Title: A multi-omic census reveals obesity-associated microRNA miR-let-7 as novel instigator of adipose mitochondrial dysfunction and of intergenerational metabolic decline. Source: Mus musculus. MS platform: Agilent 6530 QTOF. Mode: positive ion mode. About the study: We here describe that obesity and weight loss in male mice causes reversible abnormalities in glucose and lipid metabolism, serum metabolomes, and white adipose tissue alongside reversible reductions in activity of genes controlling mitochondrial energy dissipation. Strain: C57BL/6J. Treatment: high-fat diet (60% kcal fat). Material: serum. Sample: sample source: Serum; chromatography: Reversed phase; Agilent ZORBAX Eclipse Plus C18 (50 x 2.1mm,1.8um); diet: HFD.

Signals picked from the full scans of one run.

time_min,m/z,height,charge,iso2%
4.58,231.123,1.2e3,-,-
4.58,102.128,1.0e3,-,-
4.58,372.226,1.0e3,-,-
4.58,368.169,1.0e3,-,-
4.58,175.035,9.7e2,-,-
4.58,518.278,7.9e2,-,-
4.58,226.013,7.4e2,-,-
4.59,578.336,3.5e3,1,12
4.59,346.186,3.0e3,-,-
4.59,583.290,2.3e3,1,-
4.59,830.432,2.2e3,2,-
4.59,876.438,1.3e3,-,-
4.59,402.271,1.1e3,-,-
4.59,841.413,1.0e3,2,-
4.59,613.340,2.2e3,1,-
4.59,307.032,2.0e3,-,-
4.59,179.512,1.6e3,-,-
4.59,958.042,1.5e3,-,-
4.59,957.843,1.4e3,-,-
4.59,957.448,1.3e3,-,-
4.59,333.034,1.1e3,-,-
4.60,116.071,4.0e3,-,-
4.60,547.109,3.9e3,1,-
4.60,316.988,3.6e3,-,-
4.60,301.020,3.4e3,-,-
4.60,165.092,3.4e3,-,-
4.60,204.123,3.0e3,-,-
4.60,579.049,2.0e3,1,-
4.60,77.039,1.6e3,-,-
4.60,171.525,1.2e3,-,-
4.60,563.075,1.2e3,-,-
4.60,147.074,8.3e2,-,-
4.60,195.996,7.8e2,-,-
4.60,488.269,2.1e3,-,-
4.60,383.112,2.0e3,-,-
4.60,345.152,1.0e3,-,-
4.61,225.111,4.0e3,-,-
4.61,924.014,1.5e3,-,-
4.61,308.151,1.4e3,-,-
4.61,167.109,1.2e3,-,-
4.61,419.318,1.1e3,-,-
4.62,158.960,2.3e3,-,-
4.62,733.896,1.9e3,2,-
4.62,692.371,1.8e3,-,-
4.62,714.346,1.6e3,-,-
4.62,327.160,1.2e3,-,-
4.62,136.053,1.0e3,-,-
4.62,326.160,3.1e3,-,-
4.62,130.159,1.2e3,-,-
4.62,548.323,8.1e2,-,-
4.62,199.094,7.8e2,-,-
4.62,172.098,7.5e2,-,-
4.63,128.108,1.1e3,-,-
4.63,145.043,8.9e2,-,-
4.63,627.318,1.2e3,-,-
4.63,269.174,1.0e3,-,-
4.64,622.362,2.1e3,1,-
4.64,316.212,2.0e3,-,-
4.64,295.118,1.4e3,-,-
4.64,843.404,1.4e3,-,-
4.64,475.327,1.3e3,-,-
4.64,178.121,9.2e2,-,-
4.64,102.129,9.0e2,-,-
4.64,123.116,8.8e2,-,-
4.64,68.994,8.5e2,-,-
4.64,110.013,7.3e2,-,-
4.64,337.704,8.8e2,-,-
4.64,373.102,7.2e2,-,-
4.65,627.974,3.6e3,3,-
4.65,655.793,8.6e2,-,-
4.65,453.340,7.6e2,-,-
4.65,290.160,7.6e2,-,-
4.65,449.178,3.0e3,1,-
4.65,207.061,1.6e3,-,-
4.65,943.988,1.6e3,-,-
4.65,532.297,1.3e3,-,-
4.65,734.374,9.9e2,-,-
4.65,103.956,7.7e2,-,-
4.66,81.071,2.1e3,-,-
4.66,952.444,2.1e3,2,-
4.66,172.955,9.7e2,-,-
4.66,154.967,8.3e2,-,-
4.66,137.132,4.2e3,1,-
4.66,304.212,3.3e3,-,-
4.66,632.341,1.8e3,1,-
4.66,208.134,1.3e3,-,-
4.66,654.321,1.1e3,-,-
4.66,151.032,7.9e2,-,-
4.67,76.040,1.5e3,-,-
4.68,696.435,2.2e3,-,-
4.68,357.234,1.4e3,-,-
4.68,195.993,8.6e2,-,-
4.68,523.272,2.1e3,2,-
4.68,251.102,2.1e3,1,-
4.68,666.386,1.2e3,1,-
4.68,359.716,9.5e2,-,-
4.68,179.991,9.0e2,-,-
4.68,195.122,7.4e2,-,-
4.69,229.041,3.7e3,-,-
4.69,169.084,1.9e3,-,-
4.69,167.012,1.4e3,-,-
4.69,209.081,1.2e3,-,-
4.69,389.169,8.1e2,-,-
4.69,361.172,7.5e2,-,-
4.69,132.102,3.1e3,-,-
4.69,352.166,3.0e3,1,-
4.69,156.101,2.5e3,-,-
4.69,614.344,1.8e3,-,-
4.69,86.098,1.1e3,-,-
4.70,266.138,3.3e3,-,-
4.70,128.107,3.0e3,-,-
4.70,196.096,1.2e3,-,-
4.70,983.194,7.1e2,-,-
4.70,266.135,4.2e3,1,-
4.70,827.394,1.7e3,1,-
4.70,216.127,6.9e2,-,-
4.71,947.565,2.7e3,1,-
4.71,324.994,1.5e3,-,-
4.71,800.853,1.8e3,2,-
4.71,379.245,1.6e3,-,-
4.71,417.129,1.4e3,-,-
4.71,116.071,1.3e3,-,-
4.71,740.464,1.2e3,-,-
4.71,102.016,1.2e3,-,-
4.71,232.985,1.1e3,-,-
4.71,395.148,9.5e2,-,-
4.72,328.117,2.2e3,-,-
4.72,68.993,7.2e2,-,-
4.72,115.075,6.9e2,-,-
4.73,127.112,1.7e3,-,-
4.73,109.100,1.5e3,-,-
4.73,883.362,1.1e3,-,-
4.73,371.134,1.8e3,-,-
4.73,861.383,1.3e3,-,-
4.73,419.314,7.7e2,-,-
4.73,145.133,7.2e2,-,-
4.74,274.181,3.3e3,-,-
4.74,157.088,1.5e3,-,-
4.74,122.966,1.1e3,-,-
4.74,204.124,1.6e3,-,-
4.74,270.043,1.6e3,-,-
4.74,157.085,1.5e3,-,-
4.74,786.058,8.3e2,-,-
4.75,373.104,3.3e3,-,-
4.75,785.722,1.2e3,1,-
4.75,790.894,1.1e3,-,-
4.75,144.982,2.3e3,-,-
4.75,351.121,2.2e3,-,-
4.75,132.099,1.1e3,-,-
4.75,116.978,8.2e2,-,-
4.76,182.191,2.0e3,-,-
4.76,60.046,1.3e3,-,-
4.76,297.157,1.2e3,-,-
4.76,310.159,9.9e2,-,-
4.76,223.988,9.8e2,-,-
4.76,146.980,1.1e3,-,-
4.77,121.140,4.0e3,-,-
4.77,930.495,9.4e2,-,-
4.78,352.144,7.0e2,-,-
4.78,349.063,3.4e3,1,-
4.78,165.090,3.4e3,-,-
4.78,689.078,2.4e3,1,-
4.78,125.000,2.1e3,-,-
4.78,957.214,2.1e3,-,-
4.78,377.058,1.8e3,-,-
4.78,979.191,1.8e3,1,-
4.78,801.431,1.7e3,-,-
4.78,1017.148,1.6e3,1,-
4.78,367.030,1.4e3,-,-
4.78,666.099,1.3e3,-,-
4.78,319.072,1.2e3,-,-
4.78,358.269,1.1e3,-,-
4.78,665.096,9.3e2,-,-
4.78,249.110,8.7e2,-,-
4.78,93.070,7.5e2,-,-
4.79,395.148,3.2e3,-,-
4.79,173.025,3.2e3,-,-
4.79,209.116,2.5e3,-,-
4.79,941.233,1.8e3,-,-
4.79,972.187,1.7e3,-,-
4.79,1027.098,1.4e3,1,34
4.79,402.016,1.3e3,1,-
4.79,943.228,1.3e3,1,-
4.79,963.224,1.2e3,-,-
4.79,103.053,1.1e3,-,-
4.79,1011.135,1.1e3,-,-
4.79,165.037,8.9e2,-,-
4.79,417.129,4.3e3,1,-
4.79,676.659,2.0e3,-,-
4.79,147.080,1.8e3,-,-
4.79,1001.183,1.3e3,1,-
4.80,98.984,1.0e3,-,-
4.80,1025.470,1.8e3,2,-
4.80,679.124,1.5e3,-,-
4.80,130.009,9.5e2,-,-
4.80,505.181,9.2e2,-,-
4.80,676.037,8.2e2,-,-
4.81,1006.678,8.6e2,2,-
4.81,833.382,1.9e3,1,-
4.82,480.964,2.1e3,-,-
4.82,640.283,1.4e3,-,-
4.82,635.292,3.4e3,3,-
4.82,281.177,2.4e3,-,-
4.82,220.138,2.3e3,-,-
4.82,641.618,2.3e3,-,-
4.82,963.427,1.9e3,2,-
4.82,908.931,1.7e3,1,-
4.82,959.934,1.3e3,-,-
4.82,957.927,1.0e3,2,-
4.82,954.928,7.9e2,-,-
4.83,480.715,1.8e3,2,-
4.83,476.724,1.2e3,2,-
4.83,641.947,1.1e3,3,-
4.83,473.476,9.0e2,-,-
4.83,477.143,7.1e2,-,-
4.84,598.965,1.7e3,3,-
4.84,966.432,1.5e3,2,-
4.84,174.111,1.1e3,-,-
4.84,182.981,9.3e2,-,-
4.84,483.138,1.9e3,-,-
4.84,337.128,1.8e3,-,-
4.84,439.172,1.4e3,-,-
4.84,137.132,1.4e3,-,-
4.84,909.445,1.1e3,2,-
4.84,645.294,1.0e3,-,-
4.85,352.175,7.1e2,-,-
4.85,208.097,4.1e3,-,-
4.85,656.000,1.3e3,3,-
4.85,120.080,8.4e2,-,-
4.86,245.140,2.7e3,-,-
4.86,481.242,2.2e3,-,-
4.86,993.983,1.4e3,2,-
4.86,944.003,9.3e2,-,-
4.86,819.748,8.9e2,-,-
4.86,262.109,7.7e2,-,-
4.87,1040.444,3.3e3,-,-
4.87,818.745,1.5e3,3,-
4.87,938.733,7.7e2,-,-
4.87,354.155,3.3e3,1,-
4.87,116.071,2.7e3,-,-
4.87,395.146,1.7e3,-,-
4.87,714.343,1.3e3,-,-
4.87,965.193,1.3e3,-,-
4.87,736.330,8.1e2,-,-
4.88,1004.192,1.5e3,-,-
4.88,915.578,1.5e3,-,-
4.88,202.143,9.4e2,-,-
4.88,647.281,9.0e2,-,-
4.88,893.293,8.1e2,-,-
4.89,1041.675,2.8e3,-,-
4.89,1041.834,2.6e3,-,-
4.89,1041.993,2.3e3,-,-
4.89,627.347,1.1e3,-,-
4.89,981.475,4.3e3,-,-
4.89,980.622,3.8e3,-,-
4.89,1004.336,1.8e3,-,-
4.90,174.113,2.7e3,-,-
4.90,761.172,2.6e3,-,-
4.90,405.041,2.4e3,-,-
4.90,392.253,1.7e3,-,-
4.90,439.172,1.2e3,-,-
4.90,411.056,1.1e3,-,-
4.90,723.217,3.5e3,1,-
4.90,755.154,2.4e3,-,-
4.90,165.091,1.4e3,-,-
4.90,124.999,1.2e3,-,-
4.90,77.039,1.1e3,-,-
4.90,293.136,8.2e2,-,-
4.91,81.070,8.6e2,-,-
4.92,792.335,1.0e3,2,-
4.92,247.110,2.1e3,-,-
4.92,137.133,1.8e3,-,-
4.94,143.031,1.1e3,-,-
4.96,807.251,1.6e3,-,-
4.96,968.303,1.4e3,-,-
4.96,807.090,1.2e3,-,-
4.97,968.703,1.7e3,-,-
4.97,1021.361,1.4e3,-,-
4.97,304.177,2.1e3,-,-
4.97,326.157,1.7e3,-,-
4.97,968.500,1.6e3,-,-
4.97,461.157,1.5e3,-,-
4.97,968.904,1.3e3,-,-
4.98,1021.234,7.7e2,-,-
4.98,483.199,7.4e2,-,-
4.99,505.179,1.6e3,-,-
5.00,409.146,8.2e2,-,-
5.00,843.205,4.1e3,1,-
5.00,449.065,3.0e3,1,-
5.00,827.238,2.9e3,1,21
5.00,125.000,2.6e3,-,-
5.00,77.040,2.0e3,-,-
5.00,165.092,1.5e3,-,-
5.00,337.164,1.2e3,-,-
5.00,225.039,9.9e2,-,-
5.00,490.073,7.2e2,-,-
5.01,169.026,1.1e3,-,-
5.02,423.197,2.7e3,-,-
5.02,845.628,2.6e3,-,-
5.02,855.231,1.0e3,-,-
5.03,845.834,2.6e3,-,-
5.03,846.039,1.8e3,-,-
5.03,100.076,1.9e3,-,-
5.04,505.181,2.1e3,-,-
5.04,354.153,8.3e2,-,-
5.05,549.207,1.4e3,-,-
5.05,141.957,8.1e2,-,-
5.06,64.016,8.5e2,-,-
5.07,260.165,1.5e3,-,-
5.07,915.285,1.9e3,-,-
5.07,247.050,1.1e3,-,-
5.07,899.312,9.8e2,-,-
5.08,493.093,3.1e3,1,14
5.08,931.257,2.6e3,1,-
5.08,125.000,2.3e3,-,-
5.08,77.040,1.1e3,-,-
5.08,169.026,9.7e2,-,-
5.08,722.371,9.0e2,-,-
5.08,381.187,1.2e3,-,-
5.08,593.230,9.5e2,-,-
5.09,330.132,4.0e3,-,-
5.09,484.140,1.8e3,-,-
5.09,137.132,1.7e3,-,-
5.09,499.112,1.4e3,-,-
5.09,165.091,1.2e3,-,-
5.10,970.809,2.3e3,-,-
5.10,972.688,1.4e3,-,-
5.10,775.398,9.4e2,-,-
5.12,968.696,3.6e3,-,-
5.12,968.800,2.8e3,-,-
5.12,968.912,2.5e3,-,-
5.14,508.185,1.5e3,-,-
5.14,827.760,7.3e2,-,-
5.14,828.426,7.2e2,-,-
5.15,1009.354,1.8e3,1,-
5.15,500.224,1.0e3,-,-
5.16,537.118,2.1e3,-,-
5.16,543.137,1.0e3,-,-
5.18,163.132,3.8e3,-,-
5.18,125.000,1.8e3,-,-
5.18,185.114,1.8e3,-,-
5.18,497.178,7.7e2,-,-
5.19,581.144,3.5e3,1,-
5.19,291.080,1.5e3,-,-
5.19,107.069,1.1e3,-,-
5.19,536.761,2.0e3,2,-
5.19,582.143,1.1e3,-,-
5.19,283.089,9.1e2,-,-
5.19,98.983,7.1e2,-,-
5.20,587.163,3.5e3,1,23
5.21,89.507,7.3e2,-,-
5.23,440.181,7.1e2,-,-
5.23,631.189,3.8e3,-,-
5.23,625.172,2.2e3,1,-
5.23,313.093,9.7e2,-,-
5.26,121.139,1.2e3,-,-
5.27,675.215,2.3e3,-,-
5.27,89.060,9.9e2,-,-
5.27,327.120,7.6e2,-,-
5.27,151.097,1.6e3,-,-
5.27,669.193,9.8e2,-,-
5.27,133.086,7.1e2,-,-
5.28,1005.746,8.8e2,2,-
5.28,999.762,8.4e2,-,-
5.28,1005.991,7.8e2,-,-
5.28,1005.503,7.4e2,-,-
5.28,1013.488,7.0e2,-,-
5.29,1000.007,1.9e3,2,-
5.29,89.509,8.9e2,-,-
5.29,1000.253,2.4e3,2,-
5.30,719.248,7.8e2,-,-
5.32,232.098,8.7e2,-,-
5.32,330.132,8.0e2,-,-
5.33,741.284,2.3e3,1,19
5.35,747.355,3.9e3,1,-
5.35,382.696,2.3e3,-,-
5.35,200.127,1.7e3,-,-
5.35,89.059,9.5e2,-,-
5.35,165.090,9.3e2,-,-
5.35,785.318,8.0e2,-,-
5.36,246.243,2.4e3,-,-
5.37,182.982,1.3e3,-,-
5.37,633.300,7.7e2,-,-
5.37,404.710,2.6e3,-,-
5.37,808.410,2.2e3,1,-
5.37,813.365,1.7e3,-,-
5.38,346.126,1.8e3,-,-
5.38,116.071,1.2e3,-,-
5.39,549.202,1.9e3,-,-
5.39,158.002,1.3e3,-,-
5.39,395.144,1.2e3,-,-
5.39,429.200,7.0e2,-,-
5.39,118.085,8.3e2,-,-
5.40,426.721,1.5e3,2,-
5.40,262.235,9.9e2,-,-
5.40,395.147,7.9e2,-,-
5.40,252.157,3.8e3,-,-
5.40,230.176,2.0e3,-,-
5.41,151.110,8.4e2,-,-
5.41,140.068,7.7e2,-,-
